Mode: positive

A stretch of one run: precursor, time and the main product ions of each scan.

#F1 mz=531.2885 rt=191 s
{89.060, 13}
{133.084, 16}
{221.138, 6}
{232.131, 4}
{233.063, 5}
{261.139, 4}
{269.151, 5}
{283.088, 5}
{393.206, 7}
{437.238, 7}
{481.253, 5}
{506.262, 4}
{520.302, 11}
{520.795, 7}
{521.301, 5}
{521.808, 4}
{528.278, 37}
{528.777, 28}
{529.174, 4}
{529.278, 17}
{529.777, 4}
{531.290, 100}

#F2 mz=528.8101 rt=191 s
{89.059, 45}
{125.061, 19}
{133.085, 100}
{177.112, 27}
{181.049, 40}
{185.120, 17}
{275.150, 43}
{276.150, 19}
{277.112, 19}
{303.119, 24}
{481.264, 40}
{493.249, 19}
{498.295, 18}
{507.271, 24}
{509.301, 34}
{509.809, 28}
{513.292, 20}
{520.301, 53}
{520.795, 57}
{521.307, 35}
{526.259, 20}
{527.284, 42}

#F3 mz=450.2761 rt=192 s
{80.053, 11}
{89.058, 100}
{102.065, 22}
{124.080, 16}
{133.086, 89}
{134.090, 8}
{155.098, 55}
{177.111, 69}
{199.123, 25}
{213.107, 8}
{221.140, 30}
{223.125, 9}
{265.166, 9}
{269.116, 7}
{293.069, 7}
{327.207, 8}
{361.168, 7}
{417.228, 7}
{430.193, 6}
{447.727, 6}
{448.213, 9}
{450.278, 11}

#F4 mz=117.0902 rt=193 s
{75.023, 3}
{75.042, 11}
{76.930, 3}
{83.047, 6}
{87.026, 3}
{87.042, 15}
{89.057, 39}
{90.063, 3}
{117.090, 100}

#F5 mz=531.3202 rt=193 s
{89.058, 100}
{124.082, 8}
{133.085, 97}
{145.089, 7}
{165.089, 7}
{175.094, 11}
{177.111, 61}
{178.113, 17}
{214.131, 7}
{221.139, 30}
{237.155, 7}
{239.162, 7}
{283.175, 14}
{284.118, 7}
{302.183, 10}
{311.202, 8}
{339.205, 11}
{415.259, 9}
{457.209, 7}
{459.273, 7}
{513.294, 7}
{529.280, 12}

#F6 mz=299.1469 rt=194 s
{86.101, 4}
{95.080, 5}
{109.096, 4}
{123.077, 5}
{127.106, 6}
{161.079, 5}
{167.073, 6}
{180.082, 5}
{181.051, 5}
{185.105, 5}
{195.141, 6}
{212.074, 6}
{222.141, 6}
{233.067, 7}
{252.162, 5}
{254.288, 4}
{258.045, 4}
{263.168, 4}
{270.108, 4}
{281.136, 8}
{284.066, 5}
{299.147, 100}

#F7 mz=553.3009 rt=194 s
{87.066, 4}
{89.056, 4}
{133.085, 11}
{156.081, 4}
{184.073, 12}
{239.119, 3}
{312.115, 5}
{335.182, 4}
{349.184, 3}
{437.227, 5}
{481.262, 5}
{493.299, 3}
{500.306, 3}
{520.287, 4}
{537.295, 3}
{542.318, 17}
{542.818, 11}
{550.295, 15}
{550.791, 15}
{551.232, 8}
{551.292, 17}
{553.303, 100}

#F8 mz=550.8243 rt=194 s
{89.058, 41}
{133.084, 65}
{163.073, 21}
{175.077, 35}
{177.114, 54}
{179.073, 26}
{189.119, 22}
{214.120, 20}
{298.115, 21}
{305.138, 22}
{325.165, 22}
{437.244, 21}
{493.261, 29}
{525.280, 27}
{531.319, 33}
{533.276, 20}
{537.294, 25}
{542.312, 100}
{542.810, 84}
{547.262, 26}
{548.300, 24}
{549.271, 82}

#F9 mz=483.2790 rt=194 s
{89.058, 97}
{117.093, 13}
{133.085, 100}
{143.087, 13}
{144.077, 43}
{166.095, 20}
{167.101, 13}
{168.108, 16}
{175.094, 12}
{177.113, 83}
{188.101, 25}
{210.114, 23}
{221.135, 41}
{232.126, 28}
{243.150, 17}
{265.172, 13}
{276.157, 14}
{285.173, 12}
{447.249, 12}
{467.283, 12}
{481.235, 34}
{481.283, 22}

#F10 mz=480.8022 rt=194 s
{80.052, 15}
{89.059, 100}
{123.039, 12}
{124.080, 25}
{133.085, 99}
{135.081, 12}
{144.075, 16}
{155.103, 35}
{166.092, 19}
{177.113, 39}
{188.104, 39}
{221.138, 28}
{243.150, 21}
{245.138, 15}
{301.100, 12}
{309.165, 27}
{327.207, 13}
{432.268, 14}
{461.218, 19}
{478.225, 23}
{479.217, 25}
{479.258, 39}

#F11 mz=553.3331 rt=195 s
{89.059, 100}
{101.058, 16}
{127.075, 8}
{133.085, 96}
{145.085, 10}
{153.088, 12}
{167.067, 12}
{171.103, 10}
{177.111, 32}
{189.112, 12}
{199.124, 10}
{221.141, 30}
{236.144, 9}
{283.177, 9}
{415.255, 17}
{542.312, 21}
{550.298, 14}
{550.787, 8}
{551.201, 11}
{551.245, 10}
{551.317, 31}
{551.794, 10}

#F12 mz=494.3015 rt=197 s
{80.053, 9}
{87.042, 9}
{89.058, 81}
{102.067, 19}
{111.073, 6}
{124.077, 10}
{133.086, 100}
{134.087, 8}
{146.095, 5}
{155.100, 43}
{167.106, 4}
{168.110, 5}
{177.113, 60}
{199.126, 23}
{213.108, 4}
{221.141, 15}
{243.143, 4}
{265.167, 11}
{477.215, 5}
{491.225, 9}
{491.266, 11}
{492.237, 7}

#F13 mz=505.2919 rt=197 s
{87.042, 11}
{89.059, 100}
{102.065, 13}
{133.085, 69}
{144.076, 21}
{155.096, 12}
{166.092, 70}
{175.099, 10}
{177.112, 48}
{181.049, 11}
{188.103, 36}
{199.129, 10}
{210.116, 19}
{211.169, 12}
{221.141, 29}
{232.128, 21}
{243.148, 15}
{353.217, 12}
{494.300, 14}
{503.195, 10}
{503.249, 23}
{503.335, 9}

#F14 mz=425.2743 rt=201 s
{123.079, 13}
{124.079, 9}
{131.088, 10}
{133.087, 10}
{135.047, 10}
{137.064, 9}
{139.074, 11}
{145.097, 9}
{187.089, 10}
{187.133, 100}
{195.104, 11}
{221.159, 8}
{225.111, 10}
{238.116, 10}
{259.151, 15}
{262.107, 8}
{283.170, 11}
{387.185, 11}
{405.227, 10}
{407.256, 10}
{423.195, 52}
{423.239, 36}

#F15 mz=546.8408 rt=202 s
{89.058, 100}
{133.086, 73}
{137.059, 14}
{151.038, 19}
{165.095, 13}
{177.111, 82}
{188.101, 15}
{199.130, 23}
{210.120, 15}
{221.137, 28}
{232.130, 19}
{237.143, 14}
{277.101, 18}
{287.181, 12}
{319.111, 15}
{371.125, 13}
{493.280, 13}
{495.265, 17}
{544.261, 13}
{545.190, 15}
{545.305, 25}
{546.848, 18}

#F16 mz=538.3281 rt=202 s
{87.043, 16}
{89.059, 69}
{109.067, 14}
{127.109, 13}
{133.085, 57}
{137.092, 18}
{146.101, 19}
{155.100, 80}
{160.131, 16}
{177.112, 100}
{199.127, 23}
{211.061, 19}
{221.137, 27}
{229.076, 20}
{243.154, 22}
{265.165, 15}
{309.112, 15}
{341.137, 15}
{535.274, 28}
{535.336, 18}
{536.261, 14}
{536.320, 30}

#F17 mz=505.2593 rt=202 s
{87.041, 8}
{137.063, 5}
{168.072, 5}
{232.181, 5}
{233.149, 5}
{239.134, 6}
{243.085, 5}
{276.132, 5}
{310.187, 5}
{321.104, 4}
{333.080, 7}
{443.260, 5}
{459.258, 5}
{460.258, 5}
{474.177, 5}
{485.226, 7}
{485.278, 6}
{497.277, 8}
{502.203, 5}
{502.264, 5}
{503.249, 18}
{505.261, 100}

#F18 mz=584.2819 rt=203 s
{144.068, 2}
{181.051, 4}
{184.038, 2}
{184.073, 30}
{191.069, 3}
{209.084, 2}
{216.100, 2}
{276.187, 2}
{280.163, 2}
{345.156, 2}
{373.115, 2}
{391.170, 2}
{435.176, 2}
{518.117, 2}
{533.325, 2}
{558.024, 4}
{581.218, 2}
{581.302, 5}
{581.356, 13}
{582.069, 2}
{582.323, 100}
{584.284, 16}

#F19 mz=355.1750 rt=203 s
{95.049, 12}
{99.039, 11}
{107.083, 10}
{117.055, 11}
{122.039, 10}
{159.071, 12}
{165.094, 15}
{167.113, 17}
{169.107, 10}
{177.093, 13}
{181.049, 14}
{219.122, 10}
{222.120, 11}
{229.091, 11}
{240.120, 10}
{283.091, 10}
{301.213, 13}
{327.164, 11}
{331.094, 14}
{338.183, 13}
{353.204, 21}
{355.174, 100}

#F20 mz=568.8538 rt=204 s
{87.043, 13}
{89.059, 61}
{117.089, 10}
{133.085, 26}
{137.060, 8}
{143.088, 9}
{177.110, 13}
{184.073, 100}
{185.071, 14}
{188.106, 13}
{189.113, 9}
{210.115, 11}
{221.136, 20}
{232.130, 10}
{254.141, 23}
{276.159, 10}
{309.188, 10}
{403.206, 9}
{409.185, 9}
{566.312, 16}
{567.202, 11}
{567.310, 37}

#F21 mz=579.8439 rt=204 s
{133.084, 26}
{137.058, 32}
{166.086, 22}
{177.110, 30}
{184.073, 100}
{188.100, 25}
{209.083, 59}
{213.073, 18}
{221.136, 36}
{254.143, 20}
{289.143, 20}
{305.154, 17}
{307.114, 21}
{340.137, 18}
{507.259, 17}
{571.330, 48}
{571.829, 56}
{572.336, 35}
{577.278, 38}
{577.338, 24}
{578.297, 20}
{579.845, 79}

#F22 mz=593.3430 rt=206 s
{89.058, 100}
{133.087, 96}
{155.102, 26}
{166.092, 58}
{175.099, 20}
{177.113, 73}
{188.100, 22}
{199.132, 21}
{210.118, 50}
{221.139, 36}
{232.130, 44}
{243.171, 19}
{254.141, 41}
{291.111, 17}
{295.682, 17}
{298.168, 19}
{307.163, 31}
{321.173, 18}
{577.301, 20}
{590.283, 20}
{591.258, 30}
{591.376, 28}

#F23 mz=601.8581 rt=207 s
{89.058, 100}
{117.089, 49}
{133.087, 45}
{143.109, 23}
{151.043, 23}
{177.115, 55}
{182.100, 23}
{184.072, 44}
{199.129, 35}
{221.139, 24}
{282.210, 23}
{284.146, 25}
{306.155, 27}
{349.207, 34}
{355.119, 31}
{590.868, 32}
{593.356, 46}
{594.341, 24}
{598.360, 50}
{599.322, 30}
{600.321, 44}
{601.853, 88}

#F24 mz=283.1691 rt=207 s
{79.050, 4}
{95.047, 4}
{98.053, 5}
{98.975, 5}
{99.041, 4}
{107.048, 100}
{108.052, 16}
{112.993, 5}
{123.040, 4}
{123.080, 8}
{127.124, 4}
{147.079, 15}
{161.001, 5}
{161.093, 5}
{180.139, 4}
{189.127, 17}
{190.127, 12}
{208.131, 5}
{212.076, 8}
{227.081, 7}
{241.050, 4}
{261.085, 7}

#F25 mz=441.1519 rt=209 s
{89.059, 9}
{109.064, 15}
{155.105, 9}
{167.071, 9}
{176.091, 10}
{179.110, 11}
{185.120, 24}
{207.108, 8}
{249.103, 9}
{253.148, 9}
{255.178, 9}
{283.048, 8}
{303.194, 8}
{319.096, 9}
{385.243, 8}
{386.182, 9}
{425.252, 8}
{438.228, 8}
{439.187, 12}
{439.231, 21}
{439.264, 12}
{441.156, 100}

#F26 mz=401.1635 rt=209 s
{131.057, 5}
{133.971, 5}
{142.945, 5}
{143.109, 7}
{146.109, 5}
{155.104, 5}
{167.070, 5}
{187.083, 5}
{205.085, 6}
{215.130, 5}
{217.088, 10}
{245.141, 9}
{247.095, 6}
{249.143, 6}
{337.140, 5}
{351.128, 5}
{365.195, 7}
{367.208, 5}
{377.003, 6}
{383.154, 17}
{385.184, 6}
{399.198, 100}

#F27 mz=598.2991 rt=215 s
{125.001, 7}
{133.086, 4}
{153.057, 3}
{155.120, 3}
{162.067, 4}
{177.104, 5}
{184.074, 100}
{185.075, 7}
{267.160, 4}
{305.131, 4}
{335.190, 4}
{381.159, 3}
{416.084, 3}
{469.176, 3}
{577.350, 4}
{595.236, 5}
{595.275, 5}
{595.344, 17}
{596.230, 4}
{596.308, 7}
{596.371, 6}
{598.298, 94}

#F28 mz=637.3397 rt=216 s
{123.037, 1}
{123.080, 1}
{125.094, 1}
{152.079, 1}
{153.055, 1}
{181.052, 2}
{235.108, 1}
{241.155, 2}
{254.147, 2}
{276.842, 1}
{297.167, 2}
{299.116, 1}
{309.083, 1}
{351.214, 2}
{363.195, 2}
{484.161, 1}
{634.354, 2}
{634.388, 2}
{635.264, 1}
{635.313, 3}
{635.363, 3}
{637.339, 100}

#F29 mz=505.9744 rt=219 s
{80.053, 13}
{87.043, 10}
{89.058, 73}
{102.067, 30}
{111.073, 9}
{124.081, 52}
{133.086, 100}
{134.086, 9}
{146.094, 27}
{155.099, 51}
{166.087, 11}
{168.109, 11}
{175.095, 8}
{177.111, 77}
{178.113, 10}
{199.126, 30}
{221.137, 25}
{243.153, 10}
{265.162, 10}
{503.252, 7}
{503.289, 9}
{504.310, 9}

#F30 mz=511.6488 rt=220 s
{80.057, 11}
{89.058, 100}
{124.080, 42}
{133.085, 43}
{146.093, 29}
{155.099, 31}
{166.091, 27}
{168.109, 20}
{175.093, 12}
{177.112, 53}
{188.101, 31}
{199.124, 42}
{210.116, 22}
{215.126, 69}
{216.132, 22}
{221.143, 19}
{232.130, 14}
{265.167, 11}
{441.293, 10}
{491.269, 11}
{509.263, 35}
{509.306, 23}

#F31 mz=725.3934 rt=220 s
{89.056, 2}
{121.099, 1}
{141.057, 1}
{165.089, 1}
{181.097, 1}
{215.130, 2}
{277.097, 2}
{290.171, 1}
{293.094, 1}
{375.167, 1}
{434.092, 1}
{446.125, 1}
{470.073, 1}
{537.287, 2}
{546.737, 1}
{550.109, 1}
{590.176, 1}
{722.443, 2}
{722.610, 1}
{723.388, 2}
{723.445, 1}
{725.392, 100}

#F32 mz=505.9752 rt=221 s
{87.039, 18}
{89.058, 94}
{123.082, 17}
{124.080, 50}
{133.084, 100}
{146.096, 26}
{155.096, 34}
{177.112, 83}
{187.080, 19}
{188.114, 16}
{215.125, 19}
{221.140, 28}
{251.161, 17}
{271.153, 28}
{293.161, 24}
{321.093, 19}
{405.226, 17}
{450.258, 17}
{469.335, 19}
{503.264, 48}
{504.247, 25}
{504.285, 30}

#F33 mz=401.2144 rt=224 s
{95.090, 5}
{97.101, 4}
{123.083, 6}
{125.059, 7}
{135.111, 5}
{151.075, 5}
{163.117, 6}
{213.113, 5}
{222.023, 5}
{227.126, 4}
{239.120, 6}
{271.096, 6}
{275.066, 6}
{331.122, 5}
{338.152, 6}
{367.213, 6}
{367.243, 5}
{367.991, 6}
{383.226, 5}
{384.174, 5}
{399.202, 10}
{401.216, 100}

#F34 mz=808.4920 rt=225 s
{87.043, 17}
{133.084, 25}
{177.116, 12}
{182.052, 12}
{189.111, 12}
{192.068, 11}
{215.129, 100}
{216.133, 15}
{221.139, 17}
{227.136, 16}
{259.145, 35}
{296.109, 13}
{303.181, 44}
{353.159, 14}
{423.203, 14}
{440.216, 13}
{441.201, 12}
{477.218, 13}
{791.456, 19}
{805.394, 12}
{806.464, 15}
{808.488, 64}

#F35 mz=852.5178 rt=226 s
{97.099, 8}
{133.085, 27}
{134.091, 8}
{137.061, 7}
{177.110, 9}
{215.128, 100}
{216.131, 12}
{227.129, 7}
{259.157, 18}
{261.109, 6}
{303.183, 14}
{347.201, 9}
{391.219, 8}
{393.222, 7}
{455.200, 8}
{481.259, 6}
{835.486, 14}
{836.504, 10}
{841.348, 9}
{849.418, 9}
{850.485, 9}
{852.518, 85}

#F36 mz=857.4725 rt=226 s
{89.059, 1}
{133.085, 1}
{215.123, 2}
{216.129, 1}
{225.075, 1}
{413.222, 1}
{429.168, 1}
{435.199, 1}
{465.257, 1}
{467.245, 1}
{469.206, 1}
{493.225, 1}
{836.499, 2}
{837.495, 1}
{853.525, 3}
{854.330, 1}
{854.399, 1}
{854.499, 1}
{854.535, 1}
{855.322, 1}
{855.452, 1}
{857.475, 100}

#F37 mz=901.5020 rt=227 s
{89.056, 1}
{125.094, 1}
{133.087, 1}
{134.089, 1}
{177.058, 1}
{178.116, 1}
{215.128, 2}
{304.149, 1}
{347.210, 1}
{414.214, 1}
{431.202, 1}
{436.134, 1}
{490.175, 1}
{514.230, 1}
{880.517, 1}
{881.526, 1}
{897.547, 3}
{898.485, 1}
{898.540, 3}
{899.414, 1}
{899.498, 2}
{901.501, 100}

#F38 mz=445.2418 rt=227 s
{89.057, 5}
{123.041, 3}
{124.080, 3}
{125.096, 3}
{133.088, 4}
{143.105, 3}
{155.101, 6}
{177.114, 3}
{184.079, 2}
{215.129, 4}
{240.145, 2}
{245.135, 3}
{249.112, 3}
{251.159, 3}
{270.151, 3}
{281.049, 3}
{303.130, 3}
{375.180, 2}
{409.257, 3}
{419.206, 3}
{443.227, 4}
{445.242, 100}

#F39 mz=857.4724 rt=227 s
{145.089, 1}
{171.106, 1}
{175.056, 1}
{181.050, 1}
{200.093, 1}
{207.063, 2}
{215.125, 2}
{216.131, 2}
{287.142, 1}
{331.127, 1}
{417.150, 1}
{449.248, 1}
{453.274, 1}
{455.248, 2}
{465.233, 1}
{467.258, 1}
{530.087, 1}
{583.010, 1}
{669.372, 2}
{853.525, 2}
{855.480, 1}
{857.473, 100}

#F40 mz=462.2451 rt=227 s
{89.061, 7}
{97.099, 6}
{125.096, 8}
{146.100, 4}
{199.091, 4}
{209.120, 4}
{215.125, 29}
{243.181, 4}
{250.241, 4}
{269.135, 13}
{345.113, 5}
{347.200, 4}
{374.193, 9}
{374.682, 5}
{437.228, 5}
{442.199, 5}
{442.247, 30}
{442.747, 16}
{459.255, 65}
{459.737, 33}
{460.254, 31}
{462.244, 100}

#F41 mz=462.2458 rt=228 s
{89.056, 9}
{99.042, 4}
{125.094, 3}
{133.085, 7}
{139.051, 3}
{149.097, 3}
{177.109, 5}
{189.123, 3}
{215.127, 25}
{216.126, 3}
{221.133, 4}
{259.153, 3}
{303.176, 4}
{376.212, 5}
{398.203, 4}
{442.253, 7}
{442.751, 4}
{445.266, 3}
{459.257, 35}
{459.739, 17}
{460.246, 10}
{462.245, 100}

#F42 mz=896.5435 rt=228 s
{89.059, 12}
{133.085, 16}
{167.068, 12}
{177.109, 14}
{189.042, 10}
{215.129, 87}
{216.133, 13}
{239.128, 11}
{259.155, 34}
{265.089, 9}
{319.124, 9}
{329.203, 13}
{347.205, 10}
{461.686, 9}
{465.234, 9}
{713.398, 14}
{879.510, 14}
{881.451, 9}
{892.435, 9}
{893.431, 16}
{894.305, 18}
{896.546, 100}

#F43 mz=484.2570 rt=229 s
{89.058, 3}
{125.094, 3}
{133.087, 5}
{171.100, 3}
{177.110, 2}
{189.113, 4}
{215.128, 10}
{313.178, 2}
{354.199, 2}
{359.211, 2}
{376.202, 2}
{396.700, 2}
{420.229, 3}
{442.251, 2}
{464.262, 21}
{464.761, 10}
{465.260, 7}
{465.298, 3}
{481.248, 27}
{481.752, 23}
{482.254, 7}
{484.257, 100}

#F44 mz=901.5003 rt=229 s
{177.113, 2}
{181.052, 2}
{215.124, 2}
{216.123, 2}
{307.093, 1}
{309.104, 2}
{362.170, 1}
{378.218, 2}
{433.198, 1}
{451.212, 1}
{453.205, 2}
{491.242, 1}
{534.290, 1}
{535.335, 2}
{643.229, 2}
{740.184, 1}
{897.542, 3}
{898.483, 1}
{898.547, 3}
{899.489, 2}
{899.580, 2}
{901.500, 100}

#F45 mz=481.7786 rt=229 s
{89.060, 13}
{125.100, 18}
{133.089, 19}
{207.052, 14}
{215.128, 100}
{217.131, 13}
{221.140, 13}
{245.142, 12}
{273.137, 11}
{283.175, 12}
{310.139, 11}
{321.154, 11}
{347.215, 12}
{388.213, 22}
{396.202, 31}
{396.703, 12}
{453.269, 14}
{454.246, 11}
{464.263, 64}
{464.760, 51}
{467.245, 17}
{479.257, 59}

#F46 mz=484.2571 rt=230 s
{89.057, 8}
{101.060, 2}
{121.073, 2}
{125.098, 3}
{133.085, 5}
{171.098, 5}
{215.127, 13}
{229.145, 4}
{259.156, 3}
{310.172, 2}
{347.202, 3}
{354.195, 2}
{464.261, 26}
{464.762, 14}
{465.270, 3}
{467.284, 2}
{475.291, 3}
{481.248, 27}
{481.749, 23}
{482.248, 5}
{482.750, 3}
{484.257, 100}

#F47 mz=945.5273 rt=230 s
{89.059, 1}
{133.085, 1}
{168.107, 1}
{215.125, 3}
{216.131, 2}
{225.093, 1}
{309.170, 1}
{324.170, 1}
{404.141, 1}
{407.206, 1}
{409.247, 1}
{435.210, 1}
{552.281, 1}
{620.358, 1}
{757.397, 1}
{779.258, 1}
{888.504, 1}
{941.579, 3}
{942.569, 2}
{943.545, 1}
{943.607, 1}
{945.528, 100}

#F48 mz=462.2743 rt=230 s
{87.043, 22}
{89.057, 53}
{121.074, 16}
{125.097, 20}
{133.085, 40}
{134.088, 15}
{145.082, 17}
{171.103, 23}
{175.096, 10}
{177.116, 22}
{187.116, 12}
{197.119, 11}
{199.133, 19}
{215.128, 100}
{216.129, 12}
{303.188, 18}
{391.230, 19}
{453.267, 14}
{453.771, 11}
{459.256, 40}
{459.735, 15}
{460.257, 47}

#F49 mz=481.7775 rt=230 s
{89.059, 31}
{97.099, 12}
{124.078, 12}
{125.095, 24}
{133.086, 32}
{151.070, 11}
{177.110, 11}
{183.092, 10}
{189.112, 12}
{207.098, 11}
{215.128, 100}
{229.144, 15}
{233.067, 11}
{259.152, 11}
{277.138, 15}
{301.161, 15}
{388.232, 14}
{464.267, 66}
{464.757, 23}
{473.257, 10}
{479.266, 53}
{480.266, 16}

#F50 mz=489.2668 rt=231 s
{89.056, 9}
{124.083, 8}
{133.086, 9}
{177.115, 7}
{179.109, 9}
{189.113, 11}
{197.118, 10}
{215.130, 22}
{227.133, 6}
{232.138, 6}
{233.104, 8}
{285.147, 5}
{287.184, 6}
{330.266, 5}
{333.150, 9}
{339.145, 5}
{475.292, 6}
{486.315, 7}
{487.153, 6}
{487.234, 6}
{487.290, 10}
{489.263, 100}

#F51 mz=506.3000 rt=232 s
{89.058, 46}
{101.057, 15}
{121.074, 38}
{125.094, 15}
{133.085, 47}
{149.093, 8}
{171.101, 15}
{177.113, 21}
{189.114, 19}
{215.128, 100}
{216.132, 9}
{303.187, 9}
{347.207, 14}
{435.229, 11}
{435.269, 9}
{451.255, 10}
{486.271, 20}
{486.777, 15}
{497.296, 19}
{503.276, 84}
{503.764, 21}
{504.284, 34}

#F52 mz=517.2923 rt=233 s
{89.061, 30}
{97.099, 16}
{99.042, 12}
{121.077, 10}
{125.095, 10}
{133.084, 21}
{171.101, 11}
{177.113, 11}
{189.113, 21}
{215.127, 100}
{221.114, 9}
{259.149, 13}
{260.158, 10}
{267.183, 9}
{437.237, 13}
{497.295, 13}
{506.298, 16}
{508.280, 39}
{508.786, 30}
{514.262, 14}
{515.244, 21}
{515.294, 20}

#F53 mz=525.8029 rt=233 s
{89.058, 20}
{133.085, 33}
{171.102, 16}
{177.112, 30}
{189.118, 16}
{215.129, 63}
{229.144, 38}
{251.081, 15}
{259.154, 30}
{303.188, 17}
{420.736, 20}
{442.243, 17}
{442.758, 20}
{464.267, 17}
{486.270, 18}
{497.300, 17}
{506.316, 17}
{508.286, 100}
{508.789, 59}
{523.219, 19}
{523.250, 30}
{523.288, 66}

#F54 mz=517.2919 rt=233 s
{89.055, 26}
{93.069, 17}
{99.043, 18}
{121.074, 19}
{125.096, 47}
{133.084, 81}
{145.089, 15}
{151.079, 24}
{163.111, 17}
{183.079, 14}
{189.111, 25}
{215.128, 100}
{235.121, 15}
{260.116, 15}
{328.172, 16}
{442.248, 20}
{464.759, 15}
{493.256, 15}
{508.286, 70}
{508.786, 58}
{514.253, 35}
{515.261, 29}

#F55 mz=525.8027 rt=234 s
{89.057, 26}
{97.101, 14}
{121.074, 15}
{125.094, 14}
{133.087, 25}
{165.092, 15}
{171.100, 13}
{177.112, 29}
{189.110, 11}
{197.119, 13}
{215.128, 100}
{229.143, 21}
{259.155, 20}
{269.146, 10}
{303.178, 17}
{376.217, 15}
{391.229, 11}
{420.239, 13}
{497.297, 12}
{508.283, 55}
{508.793, 22}
{523.284, 34}

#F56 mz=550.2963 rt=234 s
{125.096, 2}
{144.074, 2}
{177.109, 3}
{189.119, 2}
{215.128, 21}
{259.153, 3}
{303.183, 2}
{361.183, 2}
{393.215, 2}
{438.237, 2}
{442.242, 3}
{457.166, 2}
{493.281, 2}
{530.306, 17}
{530.802, 9}
{531.303, 5}
{539.299, 5}
{547.294, 25}
{547.789, 13}
{548.303, 11}
{548.786, 3}
{550.298, 100}

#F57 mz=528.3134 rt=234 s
{89.057, 35}
{101.059, 17}
{121.074, 23}
{125.098, 8}
{133.086, 49}
{145.085, 7}
{177.113, 11}
{189.110, 17}
{215.128, 100}
{216.135, 17}
{259.150, 12}
{303.179, 18}
{347.206, 9}
{387.204, 7}
{391.230, 8}
{453.271, 10}
{508.288, 17}
{519.312, 10}
{519.815, 11}
{525.269, 38}
{525.789, 17}
{526.301, 11}

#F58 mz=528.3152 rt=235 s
{83.048, 12}
{85.063, 17}
{87.043, 20}
{89.058, 25}
{101.059, 13}
{121.074, 26}
{123.038, 13}
{125.098, 17}
{126.100, 15}
{133.085, 53}
{177.115, 17}
{189.109, 11}
{215.129, 100}
{259.153, 15}
{303.188, 18}
{347.213, 11}
{410.232, 12}
{435.258, 14}
{519.311, 15}
{525.257, 22}
{526.270, 17}
{526.306, 16}

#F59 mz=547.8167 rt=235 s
{89.058, 11}
{121.077, 13}
{125.094, 12}
{133.087, 36}
{171.098, 13}
{189.116, 11}
{197.117, 22}
{215.128, 100}
{216.130, 11}
{221.138, 19}
{259.154, 11}
{277.174, 10}
{303.179, 11}
{420.236, 12}
{435.267, 10}
{491.274, 11}
{508.285, 15}
{528.316, 10}
{530.305, 24}
{530.806, 12}
{539.801, 13}
{545.282, 11}

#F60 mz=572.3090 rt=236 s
{89.059, 2}
{133.085, 3}
{143.107, 2}
{177.116, 2}
{189.113, 3}
{215.129, 20}
{216.131, 5}
{229.139, 2}
{476.274, 3}
{486.269, 3}
{537.319, 3}
{552.314, 17}
{552.817, 12}
{553.316, 4}
{555.335, 2}
{561.321, 6}
{561.814, 5}
{569.299, 18}
{569.808, 10}
{570.306, 9}
{570.806, 2}
{572.309, 100}
